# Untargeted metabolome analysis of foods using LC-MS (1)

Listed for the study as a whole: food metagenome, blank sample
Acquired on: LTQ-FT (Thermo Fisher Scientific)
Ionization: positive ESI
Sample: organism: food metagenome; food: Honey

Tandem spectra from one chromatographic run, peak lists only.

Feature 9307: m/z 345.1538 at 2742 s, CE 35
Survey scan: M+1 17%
mz <- c(127.0140, 139.0497, 167.2005, 182.9164, 183.8772, 185.0779, 200.8163, 202.9004, 230.2072, 268.8470, 274.1475, 274.9975, 280.6909, 285.1662, 293.0432, 301.0944, 311.1608, 329.1829)
intensity <- c(7, 2, 1, 4, 2, 52, 1, 47, 2, 2, 2, 4, 4, 5, 34, 2, 43, 100)

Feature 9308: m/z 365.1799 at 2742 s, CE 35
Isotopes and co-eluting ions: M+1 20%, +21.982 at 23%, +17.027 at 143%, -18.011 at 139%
mz <- c(134.9238, 185.0581, 203.0352, 235.0874, 247.0632, 253.2404, 275.1271, 277.1142, 305.2099, 311.2665, 321.1049, 329.1216, 336.0857, 346.9135, 347.9043)
intensity <- c(2, 4, 4, 1, 3, 1, 3, 2, 1, 48, 1, 15, 3, 100, 5)

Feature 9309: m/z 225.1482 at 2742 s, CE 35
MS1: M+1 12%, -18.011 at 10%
mz <- c(100.9815, 107.0423, 120.8650, 122.9169, 135.0714, 137.1402, 151.0909, 161.1566, 163.0586, 165.1009, 167.1241, 171.1180, 179.0986, 181.1138, 189.0717, 207.0827)
intensity <- c(11, 18, 5, 2, 1, 1, 6, 4, 3, 3, 3, 2, 12, 22, 12, 100)

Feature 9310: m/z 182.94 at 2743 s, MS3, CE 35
mz <- c(104.9789, 118.9635, 136.9165, 139.1302, 141.1561, 155.2668, 164.9969)
intensity <- c(3, 3, 23, 5, 1, 1, 100)

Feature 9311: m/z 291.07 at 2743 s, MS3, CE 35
mz <- c(92.9883, 102.7124, 109.0629, 128.9050, 161.3517, 163.0472, 181.0420, 185.0527, 193.0265, 207.0759, 227.2111, 231.0481, 245.1540, 249.3183, 255.1984, 263.1530, 273.1923)
intensity <- c(7, 9, 34, 7, 9, 58, 32, 8, 9, 20, 33, 11, 100, 13, 6, 79, 89)

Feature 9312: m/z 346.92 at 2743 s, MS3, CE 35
mz <- c(126.9309, 165.0848, 183.0906, 184.3818, 185.0768, 202.8663, 268.9144, 280.5410, 290.9173, 293.1656, 311.2015, 329.1774)
intensity <- c(9, 3, 10, 3, 72, 76, 2, 24, 6, 100, 15, 28)

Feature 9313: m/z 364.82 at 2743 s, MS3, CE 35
mz <- c(188.4967, 236.3269, 265.1130, 266.1485, 284.2317, 290.2662, 302.3474, 309.1704, 346.0161, 347.3214)
intensity <- c(74, 100, 41, 66, 32, 54, 37, 27, 82, 61)

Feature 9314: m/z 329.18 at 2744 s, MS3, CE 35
mz <- c(108.9363, 121.2269, 127.0941, 139.2231, 183.1794, 185.1183, 195.2905, 203.0546, 207.2729, 229.0320, 230.2057, 246.1674, 275.2501, 283.0793, 285.2496, 293.2681, 301.2444, 311.2004)
intensity <- c(4, 3, 16, 4, 3, 95, 3, 6, 4, 7, 9, 3, 5, 2, 25, 40, 12, 100)

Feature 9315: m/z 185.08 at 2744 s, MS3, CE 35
mz <- c(97.0796, 118.8490, 121.0597, 138.9833, 148.8340, 156.9756, 166.9809)
intensity <- c(17, 17, 54, 100, 24, 30, 33)

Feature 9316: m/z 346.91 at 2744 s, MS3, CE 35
mz <- c(180.9893, 185.2570, 188.7968, 221.2286, 251.9921, 292.3843, 311.1435, 319.5159, 329.0952, 330.0309)
intensity <- c(15, 30, 32, 27, 16, 15, 28, 36, 100, 51)

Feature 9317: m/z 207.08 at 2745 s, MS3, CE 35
mz <- c(93.1136, 101.0912, 107.0785, 119.1299, 120.9726, 123.0225, 134.9429, 137.3014, 143.1737, 147.1999, 148.9791, 150.9836, 161.0500, 163.2302, 164.8642, 170.8837, 179.0716, 189.0809)
intensity <- c(2, 36, 33, 12, 19, 17, 9, 7, 2, 19, 17, 5, 29, 59, 4, 7, 75, 100)

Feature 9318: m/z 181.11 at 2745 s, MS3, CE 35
mz <- c(106.7951, 121.0392, 123.1576, 124.7088, 135.0954, 136.9811, 144.9810, 153.0620, 163.0945)
intensity <- c(6, 51, 39, 7, 22, 6, 84, 8, 100)

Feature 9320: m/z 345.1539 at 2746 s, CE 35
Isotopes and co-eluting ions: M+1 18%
mz <- c(126.9378, 136.9940, 146.9492, 154.9874, 164.9717, 182.9678, 200.9586, 245.0195, 260.9560, 263.0683, 271.1386, 273.0160, 277.9377, 279.2456, 291.1036, 298.9985, 309.0575, 327.1169)
intensity <- c(5, 5, 1, 2, 17, 100, 47, 5, 2, 4, 1, 7, 10, 2, 69, 2, 37, 60)

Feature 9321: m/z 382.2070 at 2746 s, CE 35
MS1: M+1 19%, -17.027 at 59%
mz <- c(292.2126, 311.1525, 346.9853, 364.3939, 365.0635)
intensity <- c(6, 45, 100, 9, 36)

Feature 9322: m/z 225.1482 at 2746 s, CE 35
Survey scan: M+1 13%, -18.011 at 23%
mz <- c(92.9401, 100.9536, 107.0405, 108.8932, 121.0155, 145.1562, 150.9643, 160.9466, 163.0849, 164.9379, 179.0677, 181.0328, 183.9045, 189.1209, 207.0616, 208.1364)
intensity <- c(2, 6, 15, 2, 5, 2, 7, 8, 4, 2, 11, 24, 2, 15, 100, 1)

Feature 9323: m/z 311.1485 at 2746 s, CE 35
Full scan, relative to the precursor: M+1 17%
mz <- c(108.9959, 123.0562, 135.0126, 138.9509, 149.1173, 156.9392, 163.0288, 185.0642, 201.1538, 217.0901, 219.1102, 220.9954, 246.9921, 251.2159, 265.1347, 275.1646, 279.1473, 293.1736)
intensity <- c(2, 1, 2, 2, 2, 2, 2, 7, 3, 3, 2, 2, 5, 2, 8, 9, 7, 100)

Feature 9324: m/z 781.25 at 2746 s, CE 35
mz <- c(251.2534, 296.8266, 299.0485, 327.1382, 341.1440, 356.9237, 359.0060, 381.1496, 401.0444, 417.1171, 419.2086, 527.3757, 600.8083, 619.1136, 720.9650, 745.2247, 762.3332, 763.3027)
intensity <- c(4, 5, 10, 8, 4, 11, 25, 5, 7, 39, 100, 3, 4, 34, 10, 4, 5, 17)

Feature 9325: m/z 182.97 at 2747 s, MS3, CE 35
mz <- c(93.2012, 104.8633, 119.0125, 136.9535, 146.8749, 164.9562)
intensity <- c(1, 2, 3, 11, 4, 100)

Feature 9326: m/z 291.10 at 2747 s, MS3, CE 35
mz <- c(108.8304, 135.1362, 163.2843, 164.9046, 178.9077, 199.1292, 207.1539, 216.8942, 227.1291, 229.0524, 235.3111, 244.2415, 245.2195, 247.0612, 255.0289, 261.3511, 263.1816, 273.2383)
intensity <- c(21, 2, 6, 6, 2, 2, 11, 4, 14, 2, 2, 6, 100, 2, 16, 7, 8, 85)

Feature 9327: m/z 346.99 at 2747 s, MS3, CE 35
mz <- c(126.9689, 149.1823, 185.0216, 202.9554, 231.1199, 275.3138, 280.6596, 293.1514, 311.2210, 329.2814)
intensity <- c(5, 3, 100, 88, 8, 4, 17, 67, 51, 78)

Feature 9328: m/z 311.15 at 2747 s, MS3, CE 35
mz <- c(122.9211, 133.0687, 148.8718, 151.2059, 163.0746, 183.3002, 185.1370, 201.2088, 202.7633, 217.2734, 219.2079, 235.2782, 237.1932, 247.1763, 251.1353, 265.1118, 275.3161, 293.1890)
intensity <- c(2, 8, 2, 3, 9, 6, 20, 7, 5, 5, 7, 3, 5, 29, 3, 7, 11, 100)

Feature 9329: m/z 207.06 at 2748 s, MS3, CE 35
mz <- c(68.7488, 101.0972, 107.0566, 109.1908, 111.0956, 118.8326, 123.0487, 131.1861, 135.0697, 148.8274, 151.0153, 161.1696, 163.1295, 165.0516, 171.1180, 178.5295, 179.1350, 189.1305)
intensity <- c(7, 16, 50, 7, 5, 10, 17, 14, 5, 5, 16, 41, 30, 14, 15, 13, 39, 100)

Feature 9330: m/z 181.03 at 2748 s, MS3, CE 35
mz <- c(121.1334, 123.1608, 125.0213, 135.1420, 137.2573, 144.9405, 163.0783)
intensity <- c(20, 82, 22, 100, 47, 14, 68)

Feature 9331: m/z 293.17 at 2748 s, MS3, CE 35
mz <- c(108.9834, 134.8510, 148.9970, 162.8691, 173.2731, 183.0586, 184.8320, 189.0946, 193.0602, 201.0710, 217.1739, 229.0516, 239.2864, 247.1870, 250.9376, 257.0367, 265.2285, 275.1348)
intensity <- c(5, 4, 7, 4, 3, 8, 5, 3, 2, 9, 10, 8, 3, 55, 3, 6, 17, 100)

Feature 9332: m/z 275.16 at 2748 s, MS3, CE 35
mz <- c(126.8439, 161.2312, 162.9322, 167.1761, 191.4226, 215.1002, 229.1382, 239.3520, 244.9977, 247.1131, 256.9371)
intensity <- c(10, 16, 100, 4, 20, 16, 21, 9, 4, 3, 29)

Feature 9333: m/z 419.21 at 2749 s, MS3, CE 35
mz <- c(317.1447, 359.0099, 401.2240)
intensity <- c(81, 100, 87)

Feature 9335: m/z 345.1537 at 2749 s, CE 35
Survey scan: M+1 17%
mz <- c(127.0151, 137.0493, 145.0004, 165.0044, 182.9203, 200.8755, 207.0357, 227.0737, 245.2011, 260.9018, 263.2228, 267.0783, 273.1563, 278.0881, 278.7344, 290.9688, 308.9575, 327.0954)
intensity <- c(6, 2, 1, 13, 100, 37, 1, 1, 8, 2, 3, 1, 5, 11, 48, 70, 28, 54)

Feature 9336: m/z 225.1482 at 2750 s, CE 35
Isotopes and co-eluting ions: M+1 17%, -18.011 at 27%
mz <- c(83.0788, 99.9798, 101.0425, 106.9810, 121.0533, 123.1190, 126.9149, 137.0058, 146.9973, 149.0193, 151.0420, 161.0917, 163.1154, 179.0774, 181.0937, 189.0218, 207.0931, 208.2478)
intensity <- c(2, 2, 3, 20, 5, 6, 2, 5, 2, 2, 3, 7, 8, 11, 26, 6, 100, 2)

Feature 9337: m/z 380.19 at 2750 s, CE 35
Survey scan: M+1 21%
mz <- c(201.0648, 289.9997, 345.1508)
intensity <- c(3, 1, 100)

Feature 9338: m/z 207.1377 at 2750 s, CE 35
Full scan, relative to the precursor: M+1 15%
mz <- c(107.0832, 112.9005, 119.0637, 121.0337, 122.9707, 133.0340, 137.1204, 145.0632, 146.9817, 149.0426, 151.0767, 161.1259, 163.0256, 165.0961, 171.0805, 179.1182, 189.0252)
intensity <- c(2, 1, 4, 4, 7, 2, 6, 1, 10, 31, 13, 22, 5, 18, 3, 12, 100)

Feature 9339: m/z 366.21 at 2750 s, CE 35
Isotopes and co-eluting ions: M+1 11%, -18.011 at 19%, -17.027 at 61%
mz <- c(168.9612, 177.1301, 186.1609, 186.9821, 203.1505, 204.1832, 218.2632, 275.8596, 316.9926, 318.3205, 322.0331, 329.0290, 330.3886, 331.1061, 348.0501, 348.7896, 352.3796, 357.3124)
intensity <- c(3, 2, 16, 51, 4, 23, 8, 9, 4, 5, 7, 7, 2, 6, 45, 100, 3, 2)

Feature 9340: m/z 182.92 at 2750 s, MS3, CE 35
mz <- c(93.0855, 95.1435, 107.1245, 120.5735, 123.1870, 137.0431, 140.8784, 146.6548, 165.0547)
intensity <- c(3, 4, 3, 2, 2, 6, 2, 5, 100)

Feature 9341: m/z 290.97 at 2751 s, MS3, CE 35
mz <- c(109.2363, 144.9145, 153.1123, 161.2129, 162.9673, 168.8911, 190.6794, 199.2643, 207.0996, 209.2531, 217.2181, 227.1705, 229.0246, 245.1639, 248.7984, 255.1015, 263.1013, 273.0753)
intensity <- c(8, 7, 5, 2, 13, 7, 2, 3, 5, 2, 8, 8, 6, 100, 2, 15, 47, 77)

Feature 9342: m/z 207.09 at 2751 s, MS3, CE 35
mz <- c(96.7905, 100.7952, 107.0531, 111.0932, 117.0549, 119.0652, 134.7998, 142.8765, 145.1217, 146.9319, 149.1299, 153.0148, 161.2043, 163.1242, 171.1800, 177.1969, 179.1063, 189.1393)
intensity <- c(3, 6, 31, 3, 7, 13, 4, 11, 6, 35, 5, 4, 32, 40, 36, 3, 50, 100)

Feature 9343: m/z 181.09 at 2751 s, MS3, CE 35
mz <- c(125.1295, 135.1043, 162.9682)
intensity <- c(26, 100, 40)

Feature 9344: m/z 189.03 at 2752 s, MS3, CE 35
mz <- c(68.9179, 82.9337, 104.9508, 107.0680, 117.0488, 119.0547, 129.0917, 131.0571, 133.0682, 143.2085, 145.0534, 147.0778, 155.9718, 159.2182, 161.0638, 171.0521, 174.0790)
intensity <- c(3, 3, 4, 2, 1, 18, 1, 7, 14, 2, 5, 63, 1, 2, 100, 47, 14)

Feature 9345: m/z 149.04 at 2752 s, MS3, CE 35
mz <- c(68.9418, 104.9621, 106.9948, 120.9265, 131.0659)
intensity <- c(10, 14, 54, 100, 72)

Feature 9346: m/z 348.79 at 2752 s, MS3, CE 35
mz <- c(176.4775, 312.0668, 320.5145, 330.2910)
intensity <- c(100, 46, 46, 67)

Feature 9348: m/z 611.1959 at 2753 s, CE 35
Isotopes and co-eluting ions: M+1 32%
mz <- c(303.0699, 413.4166, 430.7150, 443.3373, 446.5431, 447.2684, 449.0486, 465.0185, 467.5510, 472.9976, 489.2169, 490.9486, 558.3627, 566.0052, 567.3322, 575.2582, 592.3478, 593.2531)
intensity <- c(35, 12, 19, 12, 12, 41, 100, 61, 11, 11, 14, 21, 11, 35, 11, 45, 12, 52)

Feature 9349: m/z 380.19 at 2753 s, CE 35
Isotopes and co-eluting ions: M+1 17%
mz <- c(186.8898, 200.8507, 289.9413, 326.9338, 337.8325, 345.0762, 345.6867, 361.2786, 362.2306, 363.1481, 370.7909)
intensity <- c(1, 3, 1, 1, 1, 100, 1, 1, 5, 2, 2)

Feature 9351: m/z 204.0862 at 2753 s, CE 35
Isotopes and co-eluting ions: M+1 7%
mz <- c(95.8677, 109.9425, 113.9103, 125.9656, 126.9810, 138.0253, 143.9778, 145.0409, 150.0259, 156.0285, 161.9016, 162.7981, 167.8994, 186.0367, 186.9859)
intensity <- c(16, 1, 72, 25, 3, 35, 13, 3, 8, 26, 4, 1, 100, 43, 1)

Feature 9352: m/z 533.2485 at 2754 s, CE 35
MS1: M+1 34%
mz <- c(168.9880, 296.3419, 371.1407, 405.4927, 413.1298, 442.3569, 443.3940, 473.1331, 478.9840, 479.7496, 497.1693, 498.3516, 515.2735, 522.2493)
intensity <- c(2, 1, 25, 1, 4, 1, 3, 3, 4, 6, 41, 2, 100, 2)

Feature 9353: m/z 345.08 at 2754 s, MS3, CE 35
mz <- c(144.9258, 165.0609, 182.9293, 183.5365, 200.8950, 244.8757, 255.1369, 260.9240, 278.5316, 279.1774, 291.0052, 303.2724, 309.0944, 327.1393)
intensity <- c(5, 32, 100, 4, 43, 6, 2, 3, 51, 2, 54, 17, 42, 53)

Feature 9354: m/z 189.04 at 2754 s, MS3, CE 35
mz <- c(82.9015, 92.9442, 104.9993, 118.9800, 131.1333, 133.0449, 135.2115, 143.0586, 145.0688, 147.0801, 156.0852, 159.1649, 161.0612, 171.1622, 174.1008)
intensity <- c(1, 1, 1, 16, 4, 11, 2, 4, 11, 69, 1, 5, 100, 35, 21)

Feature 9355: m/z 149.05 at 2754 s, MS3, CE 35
mz <- c(54.8262, 66.9362, 92.9283, 107.1407, 108.8489, 120.9947, 130.9262)
intensity <- c(5, 16, 6, 3, 3, 100, 25)

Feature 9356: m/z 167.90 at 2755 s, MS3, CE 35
mz <- c(107.9693, 109.9232, 121.8466, 125.9858, 126.8103, 137.9538, 149.9230)
intensity <- c(2, 98, 4, 100, 6, 23, 64)

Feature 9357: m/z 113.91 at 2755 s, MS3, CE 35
mz <- c(95.8735)
intensity <- c(100)

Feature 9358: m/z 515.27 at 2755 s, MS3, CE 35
mz <- c(296.3329, 353.3399, 354.1154, 371.3322, 392.2734, 413.4301, 414.3110, 441.9952, 451.2570, 453.5880, 456.1277, 461.2854, 471.4095, 479.2476, 480.2729, 487.2331, 497.2477, 498.4440)
intensity <- c(4, 2, 6, 100, 4, 7, 2, 18, 5, 4, 3, 8, 3, 39, 3, 2, 79, 18)

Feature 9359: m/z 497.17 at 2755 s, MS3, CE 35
mz <- c(296.1309, 338.1112, 369.4104, 371.3751, 410.0909, 433.0592, 435.5916, 451.4612, 461.2078, 479.2167, 480.3264)
intensity <- c(3, 10, 14, 22, 7, 4, 6, 9, 5, 100, 47)

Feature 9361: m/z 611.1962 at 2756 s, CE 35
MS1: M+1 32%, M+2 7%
mz <- c(255.2288, 303.0979, 345.1104, 411.1345, 413.4724, 431.0563, 447.1029, 448.2890, 449.2001, 465.0623, 489.0095, 557.2058, 558.8724, 567.0037, 575.1124, 582.4049, 592.7113, 593.3792)
intensity <- c(6, 12, 9, 8, 7, 15, 48, 13, 100, 39, 7, 20, 6, 13, 25, 5, 39, 5)

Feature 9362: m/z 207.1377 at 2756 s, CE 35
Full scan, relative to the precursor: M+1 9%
mz <- c(107.0182, 108.8626, 118.9889, 120.9109, 123.0041, 132.9397, 135.1012, 137.0355, 144.9894, 147.0839, 148.9953, 151.0098, 161.1060, 162.9783, 165.1254, 171.0631, 179.1292, 189.0409)
intensity <- c(2, 1, 2, 3, 4, 3, 2, 7, 1, 9, 31, 15, 23, 4, 23, 5, 12, 100)

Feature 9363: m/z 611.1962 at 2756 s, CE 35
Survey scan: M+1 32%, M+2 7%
mz <- c(304.1343, 346.4286, 355.8234, 414.4095, 447.9851, 449.4505, 450.1929, 466.2546, 467.4844, 490.1865, 500.4922, 553.4733, 556.9491, 568.3987, 575.3018, 576.2603, 593.0577, 594.1412)
intensity <- c(62, 46, 24, 23, 55, 40, 74, 43, 26, 80, 37, 25, 37, 51, 100, 26, 65, 56)

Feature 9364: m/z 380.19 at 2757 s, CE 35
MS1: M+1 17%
mz <- c(200.8608, 309.0162, 327.2081, 331.3858, 337.4016, 345.1307, 362.0567, 363.0083)
intensity <- c(3, 1, 2, 3, 1, 100, 8, 7)

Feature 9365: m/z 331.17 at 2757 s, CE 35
mz <- c(107.0820, 122.9940, 133.1092, 150.8261, 162.1067, 167.1328, 168.8525, 172.1857, 187.0591, 204.8748, 231.1814, 254.2112, 259.1084, 267.1184, 276.7194, 285.1873, 295.2386, 313.1553)
intensity <- c(3, 9, 5, 21, 5, 7, 43, 4, 17, 4, 3, 3, 16, 5, 12, 10, 21, 100)

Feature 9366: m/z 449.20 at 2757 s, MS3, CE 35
mz <- c(245.0927, 281.3018, 299.1432, 302.9546, 303.9585, 315.3553, 345.3629, 369.2234, 395.3072, 403.4674, 413.1980, 421.1611, 431.0476)
intensity <- c(9, 2, 10, 8, 3, 10, 4, 7, 15, 5, 52, 2, 100)

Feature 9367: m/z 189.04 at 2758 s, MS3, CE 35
mz <- c(92.6371, 108.8801, 119.0532, 130.9439, 132.9855, 145.1182, 147.0738, 159.1450, 160.5457, 161.1482, 171.1012, 174.1438)
intensity <- c(2, 1, 19, 6, 15, 1, 59, 9, 1, 100, 49, 16)

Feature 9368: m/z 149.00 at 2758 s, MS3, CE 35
mz <- c(54.9846, 93.0529, 104.9748, 106.9898, 108.7103, 115.0227, 121.0373, 131.0504)
intensity <- c(1, 11, 6, 12, 11, 2, 100, 45)

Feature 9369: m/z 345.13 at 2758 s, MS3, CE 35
mz <- c(108.8298, 161.0785, 165.0392, 183.0102, 200.9450, 260.9983, 278.4274, 279.3482, 291.0934, 309.1099, 327.1384)
intensity <- c(4, 3, 64, 100, 14, 7, 42, 16, 96, 5, 59)

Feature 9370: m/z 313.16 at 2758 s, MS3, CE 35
mz <- c(106.9541, 110.7983, 123.0617, 133.2475, 168.9845, 193.1893, 201.1727, 229.1342, 241.2849, 267.2233, 271.0902, 277.0515, 283.3607, 285.2000, 295.1170, 296.5359)
intensity <- c(6, 15, 15, 5, 39, 8, 16, 13, 26, 13, 9, 3, 6, 73, 100, 26)

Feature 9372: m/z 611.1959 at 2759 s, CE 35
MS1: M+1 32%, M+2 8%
mz <- c(303.0062, 345.1183, 369.2010, 371.3432, 413.1373, 429.2012, 431.1455, 447.0197, 449.1919, 455.4169, 464.9724, 473.3122, 513.3195, 526.9169, 557.0648, 575.1296, 593.1652, 594.0983)
intensity <- c(27, 10, 8, 8, 9, 17, 32, 89, 100, 9, 73, 18, 15, 17, 11, 26, 19, 8)

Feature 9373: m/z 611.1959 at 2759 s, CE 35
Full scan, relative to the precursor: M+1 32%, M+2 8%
mz <- c(303.1894, 304.0844, 325.4035, 346.1195, 351.2244, 419.9998, 430.4467, 432.1175, 438.3209, 448.1739, 465.7501, 530.8845, 536.8862, 546.4427, 576.4376, 584.4859, 594.0440, 602.4186)
intensity <- c(19, 39, 28, 28, 22, 18, 38, 21, 18, 25, 64, 29, 29, 69, 100, 49, 21, 27)

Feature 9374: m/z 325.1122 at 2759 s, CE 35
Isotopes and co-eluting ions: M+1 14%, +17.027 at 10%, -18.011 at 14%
mz <- c(126.9527, 144.9572, 162.8553, 192.8840, 216.8672, 223.1206, 240.9865, 253.0488, 258.1920, 258.9522, 265.2751, 268.1426, 269.2173, 271.0222, 279.1763, 288.8071, 307.0418, 307.9821)
intensity <- c(2, 6, 12, 2, 1, 2, 3, 7, 8, 13, 2, 86, 48, 21, 2, 100, 18, 1)

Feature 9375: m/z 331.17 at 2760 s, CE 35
mz <- c(108.9540, 122.9820, 133.0136, 151.0137, 168.9795, 187.0226, 213.0240, 231.1107, 249.1479, 252.7577, 259.1414, 264.9426, 277.1986, 283.1885, 295.1347, 296.1483, 303.0974, 313.1723)
intensity <- c(8, 17, 8, 21, 46, 13, 4, 7, 5, 4, 6, 4, 8, 4, 23, 5, 3, 100)

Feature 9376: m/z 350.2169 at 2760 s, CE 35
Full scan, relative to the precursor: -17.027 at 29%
mz <- c(144.0164, 151.1371, 153.0166, 185.9074, 205.9177, 206.9559, 208.9502, 263.1354, 264.9778, 287.0833, 289.1307, 290.1744, 295.3224, 296.2247, 300.8263, 322.2953, 332.1064, 332.9297)
intensity <- c(8, 4, 17, 3, 4, 36, 4, 6, 7, 7, 5, 4, 5, 3, 18, 8, 100, 81)

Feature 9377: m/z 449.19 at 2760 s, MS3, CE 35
mz <- c(299.3752, 315.2881, 369.1901, 395.2103, 413.1579, 417.0218, 431.0556)
intensity <- c(13, 4, 11, 9, 100, 16, 69)

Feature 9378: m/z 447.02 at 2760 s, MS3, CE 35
mz <- c(218.9840, 327.1404, 369.3281, 398.7888, 429.1245)
intensity <- c(33, 96, 100, 33, 13)

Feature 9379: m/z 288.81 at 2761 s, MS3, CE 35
mz <- c(170.9066, 270.9624)
intensity <- c(100, 100)

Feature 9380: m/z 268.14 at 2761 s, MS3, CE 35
mz <- c(166.2578, 184.0891, 212.1257, 252.1405)
intensity <- c(1, 1, 100, 10)

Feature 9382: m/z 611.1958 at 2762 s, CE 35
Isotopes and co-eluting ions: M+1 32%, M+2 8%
mz <- c(303.7230, 304.3330, 346.1733, 379.0950, 415.3211, 447.0132, 447.9701, 449.1099, 450.2695, 465.2054, 466.2904, 469.0895, 492.0374, 550.3176, 575.6873, 577.5285, 593.4673, 594.3447)
intensity <- c(21, 19, 19, 24, 18, 26, 47, 19, 100, 55, 62, 28, 17, 17, 36, 20, 58, 38)

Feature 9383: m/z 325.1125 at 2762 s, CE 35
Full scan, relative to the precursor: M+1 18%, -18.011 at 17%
mz <- c(127.0073, 144.8967, 162.8720, 199.0142, 212.1369, 216.9123, 222.9800, 247.1370, 253.0966, 257.9979, 258.9488, 268.1503, 269.1779, 270.9467, 279.0289, 289.0182, 307.0615, 316.2107)
intensity <- c(3, 6, 8, 2, 2, 2, 4, 3, 2, 2, 11, 100, 31, 16, 2, 59, 15, 2)

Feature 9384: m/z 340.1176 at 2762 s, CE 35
mz <- c(238.0400, 276.1747, 278.1383, 294.1866, 296.1749, 304.1607, 312.0747, 322.0641)
intensity <- c(37, 2, 24, 12, 8, 2, 1, 100)

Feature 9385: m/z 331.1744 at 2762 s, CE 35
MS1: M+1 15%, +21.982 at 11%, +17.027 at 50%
mz <- c(108.9459, 123.1045, 127.0522, 133.0910, 144.9989, 150.8520, 168.9898, 187.0460, 252.9803, 259.0741, 266.9041, 277.0305, 287.1305, 295.1610, 298.8486, 301.2835, 304.1809, 313.1584)
intensity <- c(3, 10, 5, 3, 3, 11, 22, 10, 4, 3, 3, 12, 4, 19, 4, 4, 3, 100)

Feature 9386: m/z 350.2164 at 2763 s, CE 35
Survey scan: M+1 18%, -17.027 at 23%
mz <- c(137.1281, 144.1287, 149.1838, 153.0185, 203.1958, 207.1699, 232.1609, 259.9982, 260.9523, 268.2701, 296.2874, 301.2230, 314.7972, 324.3138, 329.8414, 331.8906, 332.7729, 341.3828)
intensity <- c(3, 8, 5, 22, 4, 8, 6, 9, 9, 5, 8, 9, 8, 5, 7, 70, 100, 3)

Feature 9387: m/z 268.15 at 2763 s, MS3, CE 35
mz <- c(122.0612, 129.0884, 149.0402, 166.1013, 212.1914, 252.4715)
intensity <- c(5, 2, 5, 2, 100, 16)
